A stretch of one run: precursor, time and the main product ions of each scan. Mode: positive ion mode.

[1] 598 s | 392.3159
{118.0232, 850} / {226.0574, 926} / {232.9616, 895} / {247.9326, 850} / {264.0817, 880} / {270.9825, 940} / {281.0167, 911} / {324.7789, 1168} / {390.2974, 986} / {392.3107, 9999}

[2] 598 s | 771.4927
{199.0917, 1432} / {226.9513, 1206} / {264.2794, 1181} / {355.2596, 1282} / {410.9613, 1256} / {524.9056, 1306} / {585.8585, 1658} / {686.3896, 1507} / {714.0413, 1206} / {771.4843, 9999}

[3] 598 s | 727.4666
{135.0041, 1164} / {150.1257, 1455} / {257.1869, 1227} / {262.1094, 1227} / {323.2886, 956} / {421.0971, 1164} / {457.8875, 1081} / {598.8636, 956} / {687.1980, 1143} / {727.4633, 9999}

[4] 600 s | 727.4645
{219.2101, 514} / {276.1306, 490} / {331.1655, 522} / {419.1799, 522} / {485.2718, 743} / {533.4759, 451} / {580.6581, 506} / {590.5839, 467} / {639.8781, 585} / {727.4591, 9999}

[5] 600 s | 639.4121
{177.1176, 1224} / {263.0511, 801} / {270.9793, 900} / {287.9786, 886} / {341.2183, 816} / {360.8896, 1041} / {379.7653, 816} / {393.9227, 1027} / {583.1208, 801} / {639.4053, 9999}

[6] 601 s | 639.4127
{155.0670, 473} / {185.0821, 508} / {275.1162, 543} / {327.2328, 779} / {337.1035, 648} / {337.2777, 464} / {569.8942, 464} / {596.3337, 473} / {599.2095, 569} / {639.4056, 9999}

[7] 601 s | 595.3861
{186.0818, 936} / {220.9815, 901} / {272.1566, 918} / {323.9581, 988} / {347.1626, 988} / {381.3725, 1040} / {509.2684, 1438} / {509.8454, 1092} / {591.1450, 936} / {595.3814, 9999}

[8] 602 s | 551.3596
{134.0182, 1330} / {169.0797, 1227} / {194.9408, 1164} / {214.9350, 1310} / {239.9110, 1143} / {321.1773, 1642} / {327.2198, 2037} / {337.8299, 1206} / {508.3860, 1164} / {551.3545, 9999}

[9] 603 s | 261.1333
{132.9902, 772} / {143.0350, 1326} / {179.9548, 738} / {180.9493, 973} / {203.1331, 1291} / {222.1896, 872} / {243.0065, 738} / {244.1806, 688} / {259.2436, 738} / {261.1308, 9999}

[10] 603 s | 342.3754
{112.9716, 1172} / {135.0014, 1413} / {210.0352, 1474} / {230.2469, 2403} / {250.8936, 1172} / {258.9452, 1737} / {265.2698, 1252} / {283.0754, 1192} / {295.2032, 1212} / {342.3725, 9999}

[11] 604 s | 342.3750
{132.9811, 1750} / {161.1071, 1487} / {173.1695, 1318} / {230.2433, 1439} / {257.1485, 1415} / {287.9345, 1559} / {295.2101, 1894} / {305.2166, 1847} / {340.2746, 1559} / {342.3722, 9999}

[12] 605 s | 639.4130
{156.1444, 197} / {199.1042, 272} / {211.1356, 218} / {333.2293, 211} / {347.1589, 226} / {392.1905, 197} / {553.2934, 297} / {553.6212, 197} / {592.8688, 207} / {639.4047, 9999}

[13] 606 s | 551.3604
{156.0723, 657} / {172.0635, 363} / {199.0917, 368} / {215.0896, 442} / {269.1020, 357} / {349.1939, 368} / {465.2364, 850} / {480.8626, 351} / {486.2498, 396} / {551.3535, 9999}

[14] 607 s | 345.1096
{105.0703, 6110} / {143.0922, 7590} / {163.0759, 8519} / {164.0405, 5370} / {174.1845, 5464} / {178.1281, 6020} / {286.3091, 5648} / {342.3696, 4908} / {343.2284, 9999} / {343.3733, 7500}

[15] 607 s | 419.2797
{101.0579, 917} / {155.0694, 1155} / {182.9359, 1086} / {296.2916, 882} / {375.2218, 951} / {375.3721, 934} / {387.0953, 815} / {399.6867, 832} / {406.2705, 1053} / {419.2771, 9999}

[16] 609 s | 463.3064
{112.0449, 434} / {127.0406, 440} / {273.1588, 413} / {345.0927, 453} / {378.1973, 560} / {380.2151, 453} / {391.2039, 413} / {402.9678, 420} / {450.8622, 394} / {463.3026, 9999}

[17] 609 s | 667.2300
{156.1380, 2218} / {157.1373, 328} / {158.9646, 285} / {332.8951, 294} / {343.2209, 271} / {345.1063, 9999} / {345.9250, 280} / {346.1089, 2451} / {347.1043, 594} / {348.1059, 594}

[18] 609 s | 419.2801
{120.0904, 573} / {149.0248, 1165} / {190.9269, 601} / {282.3192, 592} / {294.1497, 912} / {333.1638, 874} / {347.1859, 611} / {378.0102, 611} / {411.0862, 667} / {419.2764, 9999}

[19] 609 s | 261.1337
{111.1136, 934} / {179.9628, 900} / {203.1416, 846} / {208.0555, 1235} / {217.8684, 829} / {221.9143, 952} / {223.9557, 793} / {232.9463, 1357} / {258.0588, 1005} / {261.1312, 9999}

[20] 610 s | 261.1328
{179.0749, 1117} / {190.0424, 1137} / {199.2236, 963} / {208.9664, 1465} / {219.1127, 944} / {221.9884, 1426} / {222.1800, 1772} / {244.0841, 1272} / {259.2809, 1291} / {261.1322, 9999}

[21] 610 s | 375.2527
{133.0958, 1067} / {159.0323, 1178} / {173.1354, 876} / {217.9212, 1003} / {289.1513, 908} / {306.8703, 876} / {313.2058, 971} / {355.3156, 908} / {373.3620, 971} / {375.2484, 9999}

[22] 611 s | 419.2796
{136.9205, 295} / {142.0608, 279} / {149.0195, 284} / {171.0611, 300} / {184.0709, 289} / {191.1911, 352} / {264.2660, 284} / {277.1069, 284} / {293.1291, 553} / {419.2762, 9999}

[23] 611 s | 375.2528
{95.0616, 662} / {135.0037, 640} / {160.9985, 596} / {239.9171, 629} / {290.1575, 541} / {295.1349, 762} / {307.1145, 596} / {326.3337, 640} / {330.1159, 717} / {375.2503, 9999}

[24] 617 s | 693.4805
{114.0636, 1003} / {176.0307, 793} / {231.0639, 756} / {271.1496, 682} / {284.1614, 706} / {424.9857, 719} / {479.7635, 756} / {558.3184, 719} / {560.0597, 706} / {693.4719, 9999}

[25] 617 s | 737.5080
{135.0061, 1534} / {184.0716, 3674} / {546.0240, 1395} / {619.1465, 1511} / {643.9977, 2558} / {644.4623, 1372} / {671.3832, 1395} / {734.0798, 1395} / {735.5707, 1860} / {737.4991, 9999}

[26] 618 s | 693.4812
{135.0061, 834} / {162.9438, 757} / {184.0775, 706} / {264.2726, 834} / {415.9672, 783} / {433.0445, 770} / {550.5397, 745} / {622.0370, 745} / {636.1983, 706} / {693.4722, 9999}

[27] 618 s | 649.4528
{184.0763, 723} / {270.9793, 674} / {334.3129, 711} / {460.2328, 698} / {533.1863, 735} / {568.8305, 1201} / {631.2385, 698} / {647.1378, 1066} / {647.8670, 735} / {649.4536, 9999}

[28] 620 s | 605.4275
{308.9518, 862} / {342.9187, 828} / {374.4243, 1003} / {399.2531, 1214} / {466.8913, 1461} / {545.4568, 1109} / {558.8452, 951} / {597.0483, 862} / {602.4778, 845} / {605.4213, 9999}

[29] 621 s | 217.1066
{51.9956, 1141} / {130.0461, 1141} / {146.9965, 799} / {162.9488, 784} / {169.0098, 856} / {181.1368, 870} / {192.9959, 756} / {193.0752, 670} / {203.9481, 699} / {217.1044, 9999}

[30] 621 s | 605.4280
{278.9154, 661} / {294.7043, 948} / {318.8880, 586} / {332.9460, 885} / {341.2292, 636} / {432.4648, 798} / {469.9020, 611} / {471.9621, 623} / {540.7308, 611} / {605.4216, 9999}

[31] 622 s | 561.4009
{220.9282, 792} / {296.9977, 821} / {328.1409, 909} / {366.9221, 821} / {432.0758, 939} / {444.2523, 821} / {480.8495, 835} / {494.1502, 792} / {523.3017, 835} / {561.3972, 9999}

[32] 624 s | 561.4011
{158.9621, 1086} / {286.0768, 1252} / {286.3125, 1315} / {308.9062, 1106} / {375.9970, 1232} / {468.8499, 1086} / {539.5282, 1086} / {558.5911, 1399} / {559.4286, 1148} / {561.3967, 9999}

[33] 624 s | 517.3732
{211.0661, 973} / {226.9560, 1307} / {282.9449, 989} / {296.9052, 1020} / {397.1602, 1037} / {427.3233, 1148} / {451.2131, 1084} / {464.4305, 973} / {479.3070, 1307} / {517.3712, 9999}

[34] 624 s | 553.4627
{124.9987, 5151} / {184.0722, 9999} / {245.9814, 3301} / {313.2095, 2849} / {372.9200, 3100} / {381.7106, 3100} / {426.8257, 2902} / {436.8836, 3202} / {449.8234, 3001} / {551.3593, 6249}

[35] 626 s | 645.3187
{226.9461, 3954} / {275.0734, 3954} / {321.1554, 3954} / {340.1751, 3732} / {357.1715, 5000} / {365.1656, 9999} / {504.1545, 3806} / {511.2036, 4031} / {532.9061, 4404} / {580.8020, 3880}

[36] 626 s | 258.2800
{86.9363, 1518} / {97.1041, 1034} / {103.0787, 1244} / {123.1190, 1498} / {124.9698, 1076} / {174.8735, 992} / {185.1282, 1097} / {215.1773, 1055} / {256.3005, 1244} / {258.2792, 9999}

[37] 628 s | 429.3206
{198.9766, 1260} / {253.0355, 1260} / {264.8585, 1200} / {311.7109, 1400} / {331.1762, 1260} / {368.3721, 1160} / {380.3200, 1440} / {426.3161, 1520} / {427.3358, 1240} / {429.3186, 9999}

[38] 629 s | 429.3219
{278.9254, 1183} / {311.2940, 3044} / {313.3116, 1078} / {325.2130, 1026} / {389.1930, 991} / {410.1306, 1374} / {411.3948, 1113} / {417.8241, 1130} / {426.8093, 974} / {429.3167, 9999}

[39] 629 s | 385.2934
{155.9753, 1378} / {227.1179, 1337} / {243.9350, 1211} / {325.2345, 1106} / {327.2261, 2651} / {336.2968, 1106} / {337.2302, 1399} / {343.2099, 1190} / {346.8252, 1086} / {385.2921, 9999}

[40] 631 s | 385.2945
{111.9795, 748} / {212.9845, 716} / {216.1299, 888} / {225.1068, 965} / {246.0656, 950} / {312.9065, 732} / {327.2294, 1339} / {333.2836, 826} / {383.4077, 732} / {385.2913, 9999}

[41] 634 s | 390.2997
{107.9643, 1117} / {121.0257, 1044} / {124.9987, 1190} / {309.9950, 1318} / {313.9495, 1208} / {322.1016, 1153} / {328.0003, 1025} / {348.6585, 1025} / {360.0016, 1135} / {390.2973, 9999}

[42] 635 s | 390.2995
{143.0017, 796} / {149.0224, 796} / {202.9517, 728} / {307.9590, 810} / {329.0825, 824} / {329.2378, 934} / {339.6612, 961} / {370.2595, 1222} / {371.7603, 1263} / {390.2975, 9999}

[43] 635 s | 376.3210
{154.9356, 1221} / {188.0423, 1361} / {201.8927, 1338} / {237.9299, 1150} / {241.9343, 1103} / {309.2157, 1760} / {313.1108, 1244} / {353.0573, 1315} / {359.2581, 1643} / {376.3192, 9999}

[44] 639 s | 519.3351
{253.1272, 1517} / {305.1991, 1567} / {330.9225, 1592} / {384.9211, 1716} / {421.3745, 1617} / {428.8920, 1517} / {437.6908, 1816} / {493.8977, 1592} / {517.3092, 1692} / {519.3312, 9999}

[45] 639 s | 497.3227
{129.9870, 1452} / {179.1468, 1610} / {228.8817, 1610} / {231.0880, 1452} / {255.2849, 1741} / {265.9833, 1477} / {406.7518, 1583} / {450.9931, 1821} / {490.7448, 1847} / {497.3203, 9999}

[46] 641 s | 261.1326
{166.1193, 711} / {197.9504, 929} / {222.1812, 595} / {238.9501, 784} / {244.0935, 537} / {258.2731, 696} / {259.1662, 435} / {259.2527, 813} / {259.2798, 886} / {261.1312, 9999}

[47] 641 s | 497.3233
{194.1135, 1368} / {199.1321, 1479} / {275.1557, 1346} / {351.0371, 1479} / {468.8929, 1412} / {480.1338, 4614} / {494.5597, 1655} / {494.8157, 1457} / {495.5733, 1744} / {497.3189, 9999}

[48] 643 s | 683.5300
{326.2368, 1817} / {338.2362, 9999} / {339.2390, 3537} / {344.2430, 1273} / {356.2471, 5151} / {384.2424, 7655} / {385.2410, 1953} / {386.2417, 1399} / {637.5154, 2400} / {683.5241, 9477}

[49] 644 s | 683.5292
{322.2733, 1997} / {326.2408, 1769} / {338.2384, 9101} / {339.2418, 1936} / {344.2419, 2651} / {356.2468, 9999} / {384.2414, 7987} / {386.2393, 2149} / {637.5178, 5014} / {683.5251, 9281}

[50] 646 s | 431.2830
{158.9673, 1261} / {267.0949, 1304} / {348.0571, 1261} / {364.2131, 1218} / {374.8444, 1495} / {390.7378, 1346} / {392.7625, 1495} / {429.3712, 1218} / {429.4018, 1645} / {431.2784, 9999}

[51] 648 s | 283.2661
{135.1172, 7123} / {188.0288, 8905} / {193.1223, 6440} / {195.1688, 5478} / {208.0987, 9999} / {221.9175, 4931} / {243.2084, 8080} / {250.1221, 7807} / {262.0515, 7944} / {267.1567, 5888}

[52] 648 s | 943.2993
{129.9940, 562} / {321.1774, 454} / {322.2723, 9999} / {323.2720, 3025} / {323.9773, 529} / {324.2754, 818} / {448.3265, 579} / {644.0067, 1670} / {645.0261, 488} / {768.5372, 488}

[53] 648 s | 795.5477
{158.9622, 848} / {306.0171, 881} / {309.8901, 897} / {396.8908, 897} / {418.8542, 832} / {493.4076, 897} / {494.3408, 979} / {557.0732, 1125} / {652.1954, 1109} / {795.5414, 9999}

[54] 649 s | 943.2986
{146.9821, 675} / {322.2720, 9999} / {323.2741, 2915} / {404.9198, 931} / {464.8724, 688} / {558.8075, 702} / {639.2790, 675} / {644.0052, 2132} / {645.0433, 729} / {782.6254, 702}

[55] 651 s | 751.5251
{116.0510, 930} / {129.0584, 1008} / {132.9030, 806} / {219.8999, 1163} / {226.9529, 899} / {322.2773, 868} / {376.3327, 884} / {419.0329, 837} / {717.5657, 1085} / {751.5170, 9999}

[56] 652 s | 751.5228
{107.9643, 1145} / {135.0014, 1180} / {283.1155, 966} / {315.1601, 912} / {422.2494, 984} / {449.3000, 1020} / {451.2215, 930} / {639.0272, 1037} / {748.5059, 966} / {751.5154, 9999}

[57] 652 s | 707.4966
{135.0037, 732} / {164.0099, 647} / {356.9343, 710} / {455.2083, 668} / {503.4037, 636} / {563.5319, 668} / {564.5460, 615} / {566.5446, 604} / {582.0060, 679} / {707.4885, 9999}

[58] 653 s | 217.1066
{123.9817, 820} / {132.9077, 604} / {165.0003, 734} / {171.9565, 1036} / {174.1057, 863} / {174.9892, 446} / {187.1319, 518} / {204.9440, 892} / {217.1052, 9999}

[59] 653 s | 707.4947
{132.9857, 600} / {176.1521, 579} / {226.9508, 631} / {247.0156, 765} / {417.2140, 600} / {464.8551, 662} / {563.5368, 1272} / {564.5384, 920} / {624.8593, 703} / {707.4900, 9999}

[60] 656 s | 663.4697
{311.1558, 707} / {312.9804, 707} / {350.9661, 748} / {473.9094, 814} / {543.8541, 788} / {546.3818, 881} / {578.8893, 761} / {601.3887, 681} / {659.9738, 934} / {663.4653, 9999}

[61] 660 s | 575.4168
{208.8860, 1085} / {275.1161, 979} / {462.8535, 1128} / {493.8184, 936} / {502.1053, 1128} / {510.8479, 1277} / {511.0773, 1021} / {529.4017, 1234} / {562.8277, 1234} / {575.4135, 9999}

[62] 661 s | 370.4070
{125.9930, 1194} / {141.9565, 1076} / {229.1981, 1056} / {271.9366, 1116} / {280.9366, 1174} / {287.1247, 1174} / {309.9810, 1056} / {351.2795, 1096} / {368.3301, 1076} / {370.4034, 9999}

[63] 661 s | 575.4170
{277.2064, 1180} / {281.1668, 1247} / {286.3126, 1136} / {290.9378, 1537} / {298.9284, 1225} / {397.3308, 1337} / {492.3072, 1448} / {530.8887, 1269} / {552.3716, 1626} / {575.4114, 9999}

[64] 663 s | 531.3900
{151.0634, 1139} / {262.9218, 1313} / {298.9318, 902} / {336.2842, 823} / {427.3232, 823} / {461.1808, 759} / {484.8902, 934} / {488.8555, 1028} / {528.8979, 1345} / {531.3867, 9999}

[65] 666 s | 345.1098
{100.0720, 380} / {133.0660, 348} / {155.0843, 456} / {156.1398, 2051} / {157.1436, 430} / {161.1299, 430} / {163.0835, 367} / {184.9386, 399} / {243.1027, 316} / {345.1077, 9999}

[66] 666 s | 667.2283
{156.1378, 1310} / {251.9287, 241} / {298.9215, 266} / {345.1062, 9999} / {346.1083, 2372} / {347.1053, 778} / {348.1057, 337} / {380.9956, 238} / {423.7762, 234} / {667.2230, 277}

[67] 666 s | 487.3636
{152.9848, 1322} / {183.1001, 1363} / {217.1083, 1033} / {259.8588, 929} / {322.9773, 1467} / {357.1977, 1240} / {470.3206, 1219} / {471.3008, 971} / {471.7675, 1198} / {487.3617, 9999}

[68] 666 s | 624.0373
{289.9457, 335} / {352.9412, 337} / {393.9736, 452} / {413.9749, 592} / {455.9894, 423} / {475.9924, 354} / {477.9891, 397} / {540.0043, 1640} / {558.0199, 519} / {622.0285, 9999}

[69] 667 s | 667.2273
{156.1399, 2275} / {158.9696, 528} / {197.0805, 503} / {330.9190, 519} / {345.1057, 9999} / {346.1089, 2365} / {347.1018, 1368} / {348.0993, 676} / {363.1197, 717} / {525.9180, 528}

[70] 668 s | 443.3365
{176.9268, 1323} / {183.1189, 1614} / {205.1178, 1455} / {220.0387, 1614} / {233.2775, 1772} / {239.9910, 1561} / {387.3105, 1534} / {426.3117, 1482} / {426.8214, 1666} / {443.3358, 9999}

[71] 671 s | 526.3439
{173.0800, 1451} / {176.0702, 1338} / {199.0860, 1338} / {222.9413, 1496} / {284.9805, 1565} / {366.1256, 1678} / {375.3297, 1451} / {511.3742, 1338} / {523.6069, 1678} / {526.3387, 9999}

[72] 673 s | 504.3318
{133.0866, 939} / {150.1293, 1971} / {232.0480, 954} / {273.1785, 1064} / {351.6712, 1001} / {351.9474, 1095} / {374.3317, 1142} / {426.8173, 1048} / {460.1769, 954} / {504.3267, 9999}

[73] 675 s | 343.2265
{110.1047, 835} / {133.0981, 925} / {163.0784, 635} / {205.9395, 980} / {282.2823, 744} / {286.3124, 998} / {304.6883, 1180} / {337.1314, 889} / {341.2621, 853} / {343.2257, 9999}

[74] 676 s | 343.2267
{135.0083, 588} / {163.0758, 648} / {245.0925, 529} / {252.9341, 658} / {269.8206, 638} / {273.1764, 608} / {313.1902, 678} / {338.9535, 698} / {341.2129, 628} / {343.2232, 9999}

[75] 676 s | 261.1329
{150.9729, 1136} / {176.8977, 516} / {191.0754, 895} / {203.1444, 723} / {222.1785, 585} / {240.8828, 430} / {259.0828, 637} / {259.1213, 895} / {259.2810, 1532} / {261.1305, 9999}

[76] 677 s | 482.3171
{136.0857, 2863} / {169.2013, 2432} / {182.1641, 2275} / {347.6558, 2941} / {348.6956, 2589} / {439.1351, 5490} / {439.2578, 2863} / {441.1381, 2667} / {459.3918, 2314} / {482.3142, 9999}

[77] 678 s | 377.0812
{162.9362, 1300} / {275.9289, 993} / {330.2317, 1011} / {333.1494, 2654} / {334.2801, 1119} / {336.2917, 993} / {374.3039, 2274} / {375.2605, 1065} / {375.3056, 4567} / {377.0780, 9999}

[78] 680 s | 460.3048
{198.9571, 968} / {225.0533, 968} / {299.0663, 1461} / {324.0192, 1214} / {351.1978, 1003} / {368.9952, 1021} / {412.6659, 1214} / {440.7444, 1285} / {458.3163, 1074} / {460.3000, 9999}

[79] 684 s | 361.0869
{118.0470, 926} / {172.1145, 9999} / {173.1189, 1149} / {197.9281, 755} / {218.0829, 1200} / {226.9554, 1115} / {301.2141, 1029} / {303.8726, 1286} / {336.1274, 961} / {358.3459, 772}

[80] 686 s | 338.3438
{116.0508, 3142} / {134.9968, 384} / {135.1171, 348} / {144.0962, 341} / {147.0352, 522} / {172.1155, 9999} / {173.1190, 2010} / {174.1109, 355} / {293.0974, 450} / {336.1274, 443}

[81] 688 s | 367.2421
{172.1313, 596} / {184.0746, 548} / {242.8421, 510} / {264.2692, 538} / {307.6762, 654} / {320.9739, 510} / {327.2415, 519} / {365.1337, 1183} / {365.2551, 567} / {367.2377, 9999}

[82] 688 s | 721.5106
{184.0736, 826} / {224.9247, 870} / {341.0674, 811} / {475.1364, 1077} / {546.3541, 885} / {579.5523, 826} / {697.0303, 811} / {700.1285, 811} / {718.7125, 811} / {721.5038, 9999}

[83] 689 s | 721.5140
{149.1348, 3067} / {184.0759, 3865} / {226.9530, 9999} / {366.9563, 3250} / {367.2400, 4477} / {368.2918, 3127} / {542.8477, 3190} / {610.8353, 3924} / {718.5646, 5215} / {719.5879, 4047}

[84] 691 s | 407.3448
{149.1300, 1047} / {182.0836, 1503} / {184.0726, 9999} / {185.0777, 1032} / {264.2646, 5009} / {362.2557, 1077} / {364.2423, 1214} / {377.2911, 1108} / {398.3333, 971} / {407.3433, 6147}

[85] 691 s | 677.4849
{184.0763, 1233} / {194.9324, 1135} / {264.2629, 978} / {286.9663, 1135} / {374.2968, 1135} / {419.9830, 1076} / {420.8603, 978} / {645.7716, 939} / {661.3398, 1369} / {677.4805, 9999}

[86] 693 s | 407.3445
{184.0738, 8383} / {196.1040, 1089} / {217.1171, 1153} / {264.2659, 3318} / {265.2721, 2419} / {364.2698, 1218} / {373.2815, 1266} / {398.3447, 2099} / {399.3725, 1106} / {407.3419, 9999}

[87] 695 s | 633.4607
{220.9372, 1196} / {236.9699, 980} / {263.1380, 1080} / {290.1540, 1113} / {302.1438, 1130} / {332.2816, 947} / {578.1761, 980} / {595.4347, 1279} / {630.4482, 964} / {633.4543, 9999}

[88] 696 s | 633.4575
{264.2660, 986} / {304.2662, 1039} / {315.1920, 1272} / {336.3609, 1057} / {338.1115, 1111} / {385.2024, 968} / {439.0118, 1111} / {493.3099, 1308} / {572.1577, 986} / {633.4520, 9999}

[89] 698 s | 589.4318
{154.9406, 769} / {172.1105, 939} / {264.2698, 887} / {276.9214, 704} / {295.0938, 691} / {373.2237, 1004} / {374.2933, 717} / {426.3236, 1604} / {587.4779, 887} / {589.4284, 9999}

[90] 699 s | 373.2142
{186.9224, 1105} / {212.9933, 1067} / {248.2434, 991} / {281.2002, 1028} / {310.0792, 1142} / {313.9509, 1371} / {340.0025, 1105} / {349.0100, 1105} / {367.1891, 1105} / {373.2109, 9999}

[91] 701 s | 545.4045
{135.0008, 1741} / {170.9716, 1067} / {214.9147, 1044} / {264.2598, 1044} / {275.9125, 1252} / {321.6663, 1600} / {327.0677, 1507} / {373.2048, 1484} / {470.8951, 1091} / {545.4010, 9999}

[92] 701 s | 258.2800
{115.9568, 4502} / {117.0911, 2749} / {172.1211, 5497} / {219.1070, 1578} / {233.0437, 3508} / {240.2658, 2573} / {256.2719, 2573} / {258.2802, 9999}

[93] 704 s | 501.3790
{147.1220, 1103} / {238.0312, 998} / {300.1166, 911} / {324.2052, 1068} / {347.2441, 963} / {483.3445, 1033} / {499.2686, 998} / {499.4776, 1033} / {499.8379, 963} / {501.3739, 9999}

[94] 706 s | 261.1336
{126.0735, 812} / {136.1183, 679} / {155.8560, 842} / {163.9844, 827} / {174.0874, 783} / {217.9536, 679} / {221.1531, 635} / {222.1872, 665} / {241.2723, 857} / {261.1316, 9999}

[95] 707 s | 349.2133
{172.0243, 1141} / {218.8860, 1252} / {236.9240, 1029} / {248.9210, 1230} / {251.9413, 1029} / {309.2204, 1252} / {312.2487, 1052} / {327.1935, 1902} / {347.1280, 1365} / {349.2083, 9999}

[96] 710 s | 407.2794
{104.1076, 1378} / {125.0012, 2467} / {153.1276, 1378} / {184.0738, 9999} / {250.2511, 1311} / {264.2690, 4199} / {270.9727, 1333} / {338.2836, 1489} / {399.8419, 1489} / {407.2752, 2333}

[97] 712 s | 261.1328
{121.1046, 846} / {141.1255, 651} / {203.1386, 617} / {213.0136, 685} / {217.1142, 549} / {219.1305, 549} / {245.2306, 766} / {259.0959, 800} / {259.2804, 1257} / {261.1301, 9999}

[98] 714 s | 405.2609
{109.1109, 721} / {149.1348, 771} / {184.0710, 1643} / {320.0618, 691} / {337.2715, 9999} / {338.2701, 3166} / {339.2737, 962} / {341.1519, 812} / {364.2545, 671} / {366.3733, 691}

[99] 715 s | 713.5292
{172.1141, 628} / {339.2154, 1056} / {381.2318, 2905} / {382.2332, 893} / {397.2261, 658} / {399.2408, 9999} / {400.2455, 3152} / {401.2377, 616} / {417.2516, 2602} / {418.2555, 996}

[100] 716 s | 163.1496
{120.0751, 3725} / {134.0990, 4770} / {135.1046, 9999} / {137.1115, 4052} / {145.0765, 4443} / {146.0841, 6601} / {148.1105, 4707} / {148.9574, 3530} / {149.1226, 4118} / {161.1060, 6991}

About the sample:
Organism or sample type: Streptococcus parasanguinis
Acquired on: maXis
Preparation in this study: Biofilm ethyl acetate extraction, then acetonitrile/methanol; UHPLC Kinetex C18 with maXis qTOF, positive ESI, m/z 100-2000, data-dependent MS/MS.
Material: biofilm extract
Project: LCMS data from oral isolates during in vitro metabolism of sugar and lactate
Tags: oral bacteria
